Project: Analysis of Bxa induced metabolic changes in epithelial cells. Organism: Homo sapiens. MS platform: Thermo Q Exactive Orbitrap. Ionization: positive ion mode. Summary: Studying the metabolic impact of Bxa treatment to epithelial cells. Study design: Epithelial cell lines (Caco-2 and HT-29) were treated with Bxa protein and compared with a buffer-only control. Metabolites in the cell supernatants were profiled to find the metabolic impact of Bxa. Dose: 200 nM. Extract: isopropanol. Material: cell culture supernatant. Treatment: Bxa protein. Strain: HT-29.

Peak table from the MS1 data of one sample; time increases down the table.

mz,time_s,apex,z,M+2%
262.165,104,4.7e4,-,-
538.520,104,4.6e4,1,-
276.144,104,3.5e4,-,-
319.285,104,3.4e4,-,-
426.234,104,3.0e4,-,-
420.223,104,3.0e4,-,-
264.144,104,3.0e4,-,-
332.207,104,2.9e4,-,-
404.228,104,2.9e4,-,-
346.186,104,2.5e4,-,-
299.149,104,2.4e4,-,-
315.134,104,2.2e4,-,-
358.223,104,2.0e4,-,-
508.276,104,1.8e4,-,-
193.122,104,1.8e4,-,-
267.123,104,5.0e4,-,-
345.152,104,4.9e4,-,-
376.233,104,4.9e4,-,-
332.171,104,3.9e4,-,-
420.260,104,3.5e4,-,-
127.075,104,3.2e4,-,-
290.196,104,3.1e4,-,-
289.274,104,2.8e4,-,-
438.270,104,2.8e4,-,-
309.205,104,2.6e4,-,-
316.176,104,2.6e4,-,-
171.102,104,2.6e4,-,-
522.291,104,2.4e4,-,-
300.181,104,2.4e4,-,-
269.138,104,2.4e4,-,-
350.181,104,1.9e4,-,-
274.165,104,1.3e5,1,-
359.207,104,7.1e4,1,-
352.197,104,6.6e4,-,-
341.196,104,5.9e4,-,-
464.250,104,5.3e4,1,-
381.189,104,3.4e4,-,-
320.171,104,3.3e4,-,-
357.153,104,3.1e4,-,-
271.115,104,3.1e4,-,-
239.164,104,3.0e4,-,-
331.175,104,2.8e4,-,-
404.265,104,2.7e4,-,-
421.233,104,2.1e4,-,-
255.123,104,2.0e4,-,-
444.309,104,1.9e4,-,-
395.233,105,7.1e4,1,-
366.373,105,6.9e4,1,-
232.133,105,5.5e4,-,-
272.149,105,4.9e4,-,-
293.096,105,4.1e4,-,-
397.184,105,2.5e4,-,-
477.231,105,2.2e4,-,-
455.226,105,1.8e4,-,-
340.358,105,6.6e4,1,-
256.227,105,3.9e4,-,-
253.180,105,3.5e4,-,-
272.222,105,3.1e4,-,-
364.197,105,2.8e4,-,-
199.133,105,1.8e4,-,-
381.218,105,1.3e5,1,-
261.110,105,1.1e5,1,-
218.118,105,8.5e4,-,-
254.212,105,7.4e4,-,-
375.202,105,6.4e4,1,-
181.122,105,3.2e4,-,-
246.170,105,2.9e4,-,-
415.212,105,2.3e4,-,-
321.316,105,2.1e4,-,-
403.200,105,2.1e4,-,-
675.677,106,1.6e5,1,10
163.075,106,5.1e4,-,-
364.233,106,4.5e4,-,-
227.164,106,4.3e4,-,-
109.101,106,2.3e4,-,-
275.258,106,2.2e4,-,-
245.175,106,2.2e4,-,-
81.070,106,2.0e4,-,-
107.085,106,1.8e4,-,-
431.385,106,1.6e5,1,-
392.228,106,1.4e5,1,-
628.184,106,7.1e4,1,-
211.169,106,6.2e4,-,-
209.177,106,5.7e4,-,-
771.646,106,5.6e4,1,-
181.159,106,4.6e4,-,-
95.085,106,4.3e4,-,-
723.662,106,4.0e4,1,-
368.316,106,3.8e4,-,-
250.178,106,3.6e4,-,-
367.202,106,3.5e4,-,-
403.194,106,3.3e4,-,-
242.175,106,3.1e4,-,-
149.132,106,2.9e4,-,-
192.151,106,2.9e4,-,-
224.165,106,2.5e4,-,-
283.154,106,2.4e4,-,-
125.096,106,1.9e4,-,-
409.176,106,1.2e5,1,-
163.148,106,7.4e4,-,-
260.150,106,6.4e4,-,-
278.160,106,6.2e4,-,-
193.159,106,5.1e4,-,-
175.148,106,3.4e4,-,-
419.228,106,3.1e4,-,-
121.101,106,2.8e4,-,-
772.513,106,2.7e4,-,-
153.091,106,2.5e4,-,-
215.128,106,2.5e4,-,-
170.154,106,2.4e4,-,-
243.123,106,2.1e4,-,-
267.207,106,2.0e4,-,-
261.243,106,1.9e4,-,-
369.080,107,2.0e5,1,-
404.220,107,1.5e5,1,-
450.270,107,1.2e5,1,-
310.311,107,7.7e4,1,-
432.251,107,7.2e4,-,-
320.207,107,5.1e4,-,-
250.165,107,5.0e4,-,-
214.180,107,4.7e4,-,-
508.312,107,4.5e4,1,-
255.159,107,4.0e4,-,-
356.280,107,2.9e4,-,-
273.170,107,2.6e4,-,-
415.195,107,1.8e4,-,-
107.070,107,3.2e4,-,-
432.239,107,3.1e4,-,-
264.254,107,3.1e4,-,-
295.116,107,2.7e4,-,-
269.211,107,2.3e4,-,-
233.138,107,2.2e4,-,-
433.243,107,1.9e4,-,-
247.227,107,1.7e5,1,-
387.181,107,1.2e5,1,-
332.280,107,1.1e5,1,-
404.207,107,1.1e5,1,-
191.179,107,7.5e4,1,-
398.239,107,4.0e4,-,-
308.207,107,3.6e4,-,-
297.243,107,3.5e4,-,-
135.117,107,3.5e4,-,-
242.212,107,3.1e4,-,-
167.107,107,2.9e4,-,-
213.112,107,2.6e4,-,-
392.315,107,2.5e4,-,-
290.160,108,1.6e5,1,-
295.111,108,4.7e4,-,-
650.323,108,4.1e4,1,-
329.158,108,3.4e4,-,-
325.025,108,1.9e4,-,-
286.986,109,1.1e5,-,-
324.202,109,7.7e4,1,-
352.233,109,2.1e4,-,-
354.337,109,8.8e4,1,-
192.138,109,6.1e4,1,-
264.739,109,2.8e4,-,-
524.254,109,1.8e4,-,-
308.046,109,1.1e5,-,-
263.667,109,3.0e4,-,-
266.349,109,2.8e4,-,-
364.343,109,2.8e4,-,-
265.266,109,2.5e4,-,-
283.051,110,2.0e5,-,-
487.974,110,1.5e5,-,-
281.035,110,1.1e5,-,-
256.003,110,1.1e5,-,-
529.000,110,6.8e4,-,-
355.048,110,3.9e4,-,-
280.999,110,3.8e4,-,-
304.015,110,3.7e4,-,-
74.096,110,3.4e4,-,-
460.963,110,2.6e4,-,-
265.269,110,2.4e4,-,-
352.322,110,1.5e5,1,-
338.093,110,6.9e4,-,-
409.180,110,3.5e4,-,-
561.312,110,3.2e4,-,-
296.046,110,2.5e4,-,-
367.133,110,2.4e4,-,-
393.203,110,2.2e4,-,-
433.041,110,2.0e4,-,-
436.255,110,1.3e5,1,-
336.202,110,1.1e5,1,-
350.327,110,6.1e4,1,-
277.201,110,3.6e4,-,-
333.300,110,3.3e4,-,-
422.151,110,2.4e4,-,-
266.001,111,1.6e5,-,-
333.145,111,1.3e5,1,-
294.228,111,3.1e4,-,-
225.112,111,3.0e4,-,-
171.138,111,2.2e4,-,-
335.106,111,1.8e4,-,-
158.154,111,1.7e5,1,-
336.311,111,1.2e5,1,-
319.285,111,8.6e4,1,-
643.226,111,3.5e4,1,-
173.154,111,3.4e4,-,-
295.014,111,1.5e5,-,-
